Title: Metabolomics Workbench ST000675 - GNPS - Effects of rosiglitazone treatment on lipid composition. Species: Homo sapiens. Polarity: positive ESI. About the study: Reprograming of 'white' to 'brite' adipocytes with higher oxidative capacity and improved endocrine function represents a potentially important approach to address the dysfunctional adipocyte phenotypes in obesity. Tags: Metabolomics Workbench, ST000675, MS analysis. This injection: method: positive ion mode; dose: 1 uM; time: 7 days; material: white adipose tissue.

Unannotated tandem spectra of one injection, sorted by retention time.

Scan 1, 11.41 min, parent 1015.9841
mz,intensity
603.5330,24
604.5375,36
631.5634,15
632.5671,24
660.5980,6
687.6271,13
688.6303,29
715.6566,42
716.6603,100
998.9130,11

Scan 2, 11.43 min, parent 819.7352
mz,intensity
520.4412,8
521.4551,8
522.4649,12
546.4600,9
547.4655,6
548.4720,18
574.4849,11
602.5252,15
802.6750,13
819.7272,100

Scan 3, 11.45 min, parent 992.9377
mz,intensity
604.5378,5
605.5405,9
606.5434,10
607.5462,4
690.6451,6
691.6494,15
692.6525,22
693.6573,14
975.9105,2
992.9375,100

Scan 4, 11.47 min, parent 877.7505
mz,intensity
575.5027,3
576.5054,7
577.5179,58
578.5217,100
579.5297,3
580.5334,4
603.5333,33
604.5369,69
606.5501,2
860.7738,5

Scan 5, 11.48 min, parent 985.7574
mz,intensity
100.1124,21
102.1305,30
577.5206,20
605.5449,31
686.6096,33
686.6222,44
688.6405,100
967.8810,13
968.8165,13
985.7487,40

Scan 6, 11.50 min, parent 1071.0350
mz,intensity
100.1139,17
284.2923,8
522.5067,9
550.5620,13
786.7467,19
786.7722,42
788.7846,100
806.7828,7
814.7939,90
816.8117,11

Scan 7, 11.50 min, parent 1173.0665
mz,intensity
577.5189,11
591.5313,12
593.5461,3
603.5310,14
617.5502,11
873.7902,15
892.8392,4
899.8011,13
1156.0431,7
1173.0653,100

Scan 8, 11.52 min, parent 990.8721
mz,intensity
576.5051,12
603.5314,22
604.5372,56
605.5397,46
689.6395,35
690.6456,81
691.6502,100
692.6619,17
693.6623,18
717.6679,14

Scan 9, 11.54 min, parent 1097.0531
mz,intensity
756.7197,5
784.7551,5
812.7820,8
814.7977,29
816.8099,8
832.8115,3
840.8115,30
842.8293,11
868.8497,8
1097.0417,100

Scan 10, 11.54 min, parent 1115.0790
mz,intensity
575.5018,49
577.5157,31
601.5147,16
815.7914,32
841.7624,19
841.8058,35
843.8345,11
857.7578,31
869.8458,11
1098.0538,100

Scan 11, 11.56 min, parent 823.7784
mz,intensity
523.4710,23
524.4727,51
549.4847,58
550.4894,100
551.5002,13
552.5041,24
577.5164,18
578.5194,38
806.7267,3

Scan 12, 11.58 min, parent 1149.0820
mz,intensity
262.2538,7
264.2689,5
586.5937,6
612.6068,8
864.8092,7
866.8289,76
868.8461,71
892.8489,26
894.8655,22
1149.0785,100

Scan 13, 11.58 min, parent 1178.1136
mz,intensity
806.7219,42
878.8212,66
880.8543,100
893.8342,20
894.8383,38
895.8496,63
897.8744,37
1161.0394,51
1161.0833,81
1161.1250,18

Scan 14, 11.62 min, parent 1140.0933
mz,intensity
586.5886,8
754.6954,6
782.7382,29
838.8045,7
840.8129,48
842.8253,56
866.8310,43
868.8401,27
1123.0665,100
1140.0892,20

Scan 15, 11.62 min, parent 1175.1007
mz,intensity
262.2535,6
612.6065,13
616.5363,3
808.7543,6
890.8260,7
892.8420,85
894.8599,82
896.8702,5
901.8180,4
1175.0862,100

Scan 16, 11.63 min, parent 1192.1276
mz,intensity
262.2534,5
612.6026,13
614.6155,2
806.7385,4
808.7567,7
890.8241,7
892.8439,81
894.8606,100
896.8723,4
1175.0994,60

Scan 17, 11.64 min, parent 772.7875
mz,intensity
125.1338,5
139.1484,3
279.2332,10
475.5256,56
492.5680,7
503.4825,5
545.5227,8
643.6463,10
755.7583,79
772.7911,100

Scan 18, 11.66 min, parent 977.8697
mz,intensity
577.5162,61
578.5199,82
605.5461,19
606.5538,21
675.6332,21
676.6253,27
677.6406,60
678.6462,100
703.6469,33
704.6625,100

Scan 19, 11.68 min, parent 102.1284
mz,intensity
57.0754,1
58.0691,26
60.0486,30
60.0849,17
72.0832,5
74.0995,20
102.1296,100

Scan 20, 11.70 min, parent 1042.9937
mz,intensity
603.5345,38
631.5649,23
633.5764,4
659.5965,14
687.6260,14
713.6476,4
715.6567,24
743.6887,100
745.7031,5
1025.9402,11

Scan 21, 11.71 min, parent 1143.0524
mz,intensity
577.5164,54
603.5324,47
842.8270,8
843.7533,6
843.8378,15
868.8512,5
869.8484,12
871.8715,6
1126.0834,95
1143.0571,100

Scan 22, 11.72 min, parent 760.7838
mz,intensity
83.0925,11
113.1296,3
116.1466,16
184.0750,41
461.5095,31
575.4858,21
575.5011,14
760.7820,100

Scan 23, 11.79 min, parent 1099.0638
mz,intensity
264.2670,2
586.5922,4
814.7822,11
814.8261,3
816.8127,16
816.8470,3
842.8268,26
844.8502,6
870.8568,10
1099.0492,100

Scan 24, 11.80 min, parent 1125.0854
mz,intensity
586.5952,4
756.7131,3
784.7544,10
840.8160,11
842.8278,44
844.8474,11
868.8455,52
870.8633,13
896.8784,4
1125.0828,100

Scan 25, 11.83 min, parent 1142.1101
mz,intensity
756.7153,8
784.7516,10
840.8077,11
842.8280,43
844.8436,9
868.8487,49
870.8571,15
896.8776,8
1125.0825,100
1142.0985,23

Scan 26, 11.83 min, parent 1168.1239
mz,intensity
614.6208,6
782.7360,8
810.7680,7
866.8309,17
868.8422,89
870.8569,42
894.8599,38
896.8738,13
1151.1003,100
1168.1276,11

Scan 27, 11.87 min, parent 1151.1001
mz,intensity
612.6035,4
614.6234,4
782.7357,14
810.7692,6
866.8297,12
868.8441,50
870.8605,26
894.8628,28
896.8831,7
1151.0916,100

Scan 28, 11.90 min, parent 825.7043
mz,intensity
239.2388,2
523.4774,5
524.4698,9
525.4757,4
526.4783,4
550.4846,4
551.5004,60
552.5020,100
579.5260,4
580.5267,10

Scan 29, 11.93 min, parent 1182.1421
mz,intensity
600.6087,5
810.7733,3
880.8484,21
882.8604,84
884.8746,23
900.8607,2
908.8744,6
910.8922,3
1165.1147,100
1182.1263,18

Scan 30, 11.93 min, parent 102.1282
mz,intensity
57.0745,1
58.0688,25
60.0485,31
60.0848,14
72.0838,6
73.0909,1
74.0992,19
102.1293,100
